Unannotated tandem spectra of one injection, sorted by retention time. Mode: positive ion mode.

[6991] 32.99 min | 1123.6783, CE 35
m/z	Height
1105.613	2468
1095.599	321
1065.537	10000
1037.604	425
994.548	782
863.507	262

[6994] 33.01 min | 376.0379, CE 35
m/z	Height
308.923	717
307.970	10000

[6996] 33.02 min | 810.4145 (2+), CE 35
m/z	Height
1358.592	281
1223.494	294
1222.547	710
1221.539	1438
1166.536	422
1165.491	1599
1164.446	2729
1066.512	582
1065.433	1345
995.460	328
994.457	541
793.592	880
792.782	386
788.569	1528
787.813	1301
737.023	6606
736.361	10000
728.619	208
727.765	911
723.605	246
722.632	1758
680.275	7280
679.605	1458
671.245	233
666.569	1238
665.853	1157
555.332	211
538.353	259
456.276	233
439.222	238
308.210	422

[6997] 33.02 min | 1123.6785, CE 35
m/z	Height
1105.594	2581
1095.660	294
1065.542	10000
1037.609	407
994.549	798
863.585	215

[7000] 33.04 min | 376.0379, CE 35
m/z	Height
309.076	259
307.972	10000

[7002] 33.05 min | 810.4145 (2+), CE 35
m/z	Height
1223.535	213
1222.465	522
1221.474	669
1166.558	298
1165.582	1067
1164.507	1752
1066.388	453
1065.397	810
994.432	442
794.166	376
793.287	532
788.893	293
787.997	1437
737.440	1777
736.538	10000
727.752	429
723.110	730
722.361	796
680.510	2754
679.782	2671
666.116	1438
456.241	265
308.231	230

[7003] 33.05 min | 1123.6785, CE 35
m/z	Height
1105.621	2402
1095.600	366
1066.603	266
1065.548	10000
1037.577	472
994.544	770
863.472	215

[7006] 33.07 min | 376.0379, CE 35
m/z	Height
308.923	601
307.947	10000

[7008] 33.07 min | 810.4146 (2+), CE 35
m/z	Height
1358.510	299
1223.532	327
1222.553	898
1221.552	1719
1166.494	546
1165.493	1561
1164.603	3032
1164.001	489
1136.491	320
1067.532	245
1066.473	785
1065.351	1472
995.440	309
994.450	853
801.544	302
794.081	695
793.195	1311
788.499	1897
787.812	1589
780.175	271
737.011	9546
736.284	10000
727.966	861
727.283	285
723.005	1766
722.334	1246
680.999	1328
680.002	9331
671.218	379
666.554	1371
665.801	1120
658.280	238
626.318	309
538.313	240
456.187	385
308.270	439

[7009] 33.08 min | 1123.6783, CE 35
m/z	Height
1105.655	2406
1095.701	321
1065.576	10000
1037.592	392
994.570	727
863.466	283

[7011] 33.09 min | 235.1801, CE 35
m/z	Height
87.012	543
85.998	10000

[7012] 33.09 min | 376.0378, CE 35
m/z	Height
308.941	475
307.979	10000

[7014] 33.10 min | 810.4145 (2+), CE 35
m/z	Height
1358.549	299
1223.509	347
1222.501	1005
1221.461	1523
1166.523	545
1165.490	2035
1164.434	3979
1136.544	224
1067.401	247
1066.471	804
1065.374	1658
995.466	401
994.416	806
794.475	216
793.479	1026
792.610	239
789.011	419
788.079	2810
780.204	260
737.041	9917
736.291	10000
728.506	425
727.701	890
723.401	508
722.602	2213
680.977	1605
680.038	9707
671.463	527
667.315	232
666.467	1041
665.858	1626
657.555	311
538.208	456
456.235	359
421.328	247
308.182	558

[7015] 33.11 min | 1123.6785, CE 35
m/z	Height
1105.634	2367
1095.625	320
1065.591	10000
1037.645	422
994.544	739
863.497	233

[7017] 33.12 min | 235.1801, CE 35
m/z	Height
87.106	576
86.037	10000

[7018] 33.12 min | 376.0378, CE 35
m/z	Height
309.013	745
307.969	10000

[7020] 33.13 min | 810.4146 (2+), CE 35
m/z	Height
1222.549	454
1221.578	878
1166.457	393
1165.464	1136
1164.533	1969
1066.489	450
1065.408	809
994.319	415
794.061	383
793.218	691
789.078	259
788.141	1625
737.455	1064
736.582	10000
727.691	410
723.497	231
722.636	1525
680.556	2450
679.877	3086
679.266	279
666.604	753
665.884	858
456.216	202
308.195	305

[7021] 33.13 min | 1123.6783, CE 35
m/z	Height
1105.577	2365
1095.622	312
1066.563	258
1065.583	10000
1037.581	405
994.514	703
863.551	269

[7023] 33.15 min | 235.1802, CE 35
m/z	Height
87.032	485
86.040	10000

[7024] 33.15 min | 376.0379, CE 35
m/z	Height
308.969	663
307.931	10000

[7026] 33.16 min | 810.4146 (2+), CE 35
m/z	Height
1223.690	267
1222.564	963
1221.455	1302
1166.520	495
1165.505	1818
1164.515	3154
1136.516	242
1066.485	753
1065.468	1500
995.465	447
994.436	591
794.060	461
793.344	1188
792.678	253
788.516	1847
787.810	1437
737.037	10000
736.313	8887
728.473	329
727.729	822
723.086	1196
722.307	1371
680.524	4810
679.807	5615
672.291	200
671.169	234
666.612	1107
665.820	1475
609.459	228
538.260	205
456.193	301
439.217	298
421.251	243
308.090	352

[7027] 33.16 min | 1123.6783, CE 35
m/z	Height
1105.588	2346
1095.566	346
1065.574	10000
1037.593	500
994.560	763
863.424	240

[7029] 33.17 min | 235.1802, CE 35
m/z	Height
87.102	479
86.032	10000

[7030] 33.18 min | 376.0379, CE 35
m/z	Height
308.943	636
307.978	10000

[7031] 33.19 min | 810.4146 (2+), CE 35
m/z	Height
1359.479	223
1223.403	310
1222.491	1150
1221.514	1395
1166.606	478
1165.445	2252
1164.518	2756
1163.913	404
1067.400	272
1066.429	602
1065.432	1277
995.408	391
994.349	682
794.039	657
793.310	1027
792.632	326
788.638	1766
787.823	2075
780.379	229
738.180	303
737.013	9019
736.285	10000
728.354	349
727.603	667
723.134	1022
722.381	1475
680.988	1224
679.999	8071
679.181	251
671.135	262
666.550	1273
665.879	1224
538.255	283
456.188	390
421.249	275
308.213	413

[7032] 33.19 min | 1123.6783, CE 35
m/z	Height
1105.577	2446
1095.549	401
1066.594	249
1065.580	10000
1037.548	434
994.490	681
863.457	227

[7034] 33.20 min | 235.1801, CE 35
m/z	Height
87.118	566
85.981	10000

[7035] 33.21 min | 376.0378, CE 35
m/z	Height
308.973	539
307.994	10000

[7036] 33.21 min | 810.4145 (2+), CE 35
m/z	Height
1222.630	850
1221.501	1100
1166.500	530
1165.520	1514
1164.476	3000
1136.453	266
1066.401	667
1065.420	1110
995.551	355
994.472	668
794.093	490
793.187	1038
788.543	1727
787.776	1495
780.425	232
737.925	357
737.051	6851
736.330	10000
728.521	254
727.729	619
723.071	953
722.392	1080
681.449	263
680.490	3743
679.798	4861
671.670	206
666.725	881
665.904	1477
538.252	315
456.239	359
439.072	291
421.197	273
308.137	331

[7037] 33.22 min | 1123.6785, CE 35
m/z	Height
1105.586	2319
1095.558	347
1066.644	208
1065.542	10000
1037.567	415
994.546	761
863.465	248

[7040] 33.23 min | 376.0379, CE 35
m/z	Height
308.890	614
307.959	10000

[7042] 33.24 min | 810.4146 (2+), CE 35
m/z	Height
1222.508	495
1221.499	795
1166.465	320
1165.479	997
1164.446	1709
1066.419	329
1065.376	721
994.381	388
794.156	221
793.247	777
788.116	1573
736.664	10000
727.994	289
723.524	209
722.644	1268
680.527	2108
679.806	2966
666.573	822
665.813	746
308.204	237

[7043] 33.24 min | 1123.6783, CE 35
m/z	Height
1105.561	2488
1095.581	276
1066.674	235
1065.541	10000
1037.594	443
994.518	724
863.476	265

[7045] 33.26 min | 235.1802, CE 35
m/z	Height
87.129	520
86.042	10000

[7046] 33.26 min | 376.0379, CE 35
m/z	Height
308.939	636
307.939	10000

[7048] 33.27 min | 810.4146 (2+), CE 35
m/z	Height
1222.443	538
1221.461	817
1166.512	331
1165.507	1274
1164.520	1973
1066.434	474
1065.412	911
995.409	207
994.391	341
794.086	414
793.065	744
788.510	986
787.821	911
737.430	1370
736.520	10000
727.867	536
723.443	314
722.589	1186
680.497	2852
679.770	2939
671.501	259
666.648	901
665.819	597
456.234	226
308.195	260

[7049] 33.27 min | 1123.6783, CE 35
m/z	Height
1105.612	2474
1095.606	316
1066.576	250
1065.616	10000
1037.609	393
994.530	707
863.541	258

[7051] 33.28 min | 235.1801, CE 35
m/z	Height
87.009	503
86.013	10000

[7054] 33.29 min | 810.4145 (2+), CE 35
m/z	Height
1359.573	217
1358.507	313
1223.486	263
1222.529	923
1221.549	1429
1166.499	461
1165.490	1969
1164.498	3047
1136.526	332
1066.484	765
1065.431	1522
995.466	307
994.385	695
794.041	723
793.140	1105
788.540	2028
787.824	1488
780.210	331
737.039	8545
736.344	10000
728.160	667
727.263	405
723.427	303
722.638	2455
681.075	955
680.067	8330
679.439	201
671.139	262
666.548	1630
665.823	1035
555.318	303
538.336	242
456.232	346
439.235	321
421.259	204
308.305	405

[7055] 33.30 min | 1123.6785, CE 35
m/z	Height
1105.567	2367
1095.564	334
1066.560	211
1065.546	10000
1037.580	439
994.575	709
863.494	288

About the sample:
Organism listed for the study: Cucurbita maxima
Acquired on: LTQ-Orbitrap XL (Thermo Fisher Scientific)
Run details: organism: Cucurbita maxima; tissue: fruit; isolate: KDRI2022_SE67_CM0001
Dataset: LC-MS analysis of boiled squash
